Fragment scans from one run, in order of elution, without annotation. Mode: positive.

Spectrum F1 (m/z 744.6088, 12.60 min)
**Major** 744.6088
**Moderate** 239.0684 406.2331 475.3518 491.3085 644.4893 697.5521 700.4743 712.5818 713.5934
**Minor** 501.4416

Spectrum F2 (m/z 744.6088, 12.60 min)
**Major** 107.0496 193.0621 197.0409 197.0957 614.4707
**Moderate** 95.0838 680.5590 712.5842
**Minor** 609.7449

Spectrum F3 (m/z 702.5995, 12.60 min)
**Major** 702.5993
**Moderate** 341.3107

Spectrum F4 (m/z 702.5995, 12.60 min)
**Major** 702.6000
**Moderate** 350.2046 670.5610
**Minor** 492.3694

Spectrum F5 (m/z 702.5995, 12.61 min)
**Major** 702.6015
**Moderate** 245.2211 659.5961
**Minor** 475.3362

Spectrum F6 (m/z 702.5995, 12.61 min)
**Major** 233.1911 702.5948
**Moderate** 447.3355 685.5732
**Minor** 233.2593 284.1967

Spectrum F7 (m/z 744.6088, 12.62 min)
**Major** 744.6077
**Moderate** 353.2656 421.2297 628.5224 714.5594
**Minor** 673.4252 681.5773 685.5722 700.4410 726.5987 735.2924

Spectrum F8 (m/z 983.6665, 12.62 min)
**Major** 211.0200 703.5084 719.5333 725.5356 771.5457 782.5563 895.5624
**Moderate** 439.2000 551.5136 687.4114 701.4584 918.6047 939.9075 967.6866 968.7791
**Minor** 966.8979

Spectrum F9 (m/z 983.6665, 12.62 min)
**Major** 840.6505 841.6526
**Moderate** 55.0548 83.0841 95.0869 141.0446 153.0172 189.0858 213.0417 253.2400 409.2150 413.1828 417.1863 628.4576 660.5904 672.4337 757.4745 838.6348

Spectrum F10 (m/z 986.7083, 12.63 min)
**Major** 986.7095
**Minor** 460.3701 530.2889 558.3148 603.5236 631.4210 641.4338 798.5637 835.5734 840.6541 872.6172 885.6099 887.3019 935.7094

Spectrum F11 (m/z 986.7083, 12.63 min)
**Major** 986.7082
**Moderate** 262.1418 345.1615 590.4205 758.5523 840.6555 846.5675
**Minor** 237.2204 405.1841 417.2764 533.3080 575.4212 575.5051 735.5075 815.6038 816.6170 886.6337 953.7463

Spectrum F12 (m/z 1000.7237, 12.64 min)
**Major** 1000.7245
**Moderate** 575.3928 787.5720
**Minor** 474.2822 493.3372 521.4503 557.4858 690.5334 691.3801 851.5716 861.5763 914.1215 928.6287 968.6503

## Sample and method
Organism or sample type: Tunicata
Instrument: 6545 Q-TOF LC/MS
Preparation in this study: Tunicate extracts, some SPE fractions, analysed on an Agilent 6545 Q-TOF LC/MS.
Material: tunicate
Method: Agilent 6545 Q-TOF LC/MS
Project: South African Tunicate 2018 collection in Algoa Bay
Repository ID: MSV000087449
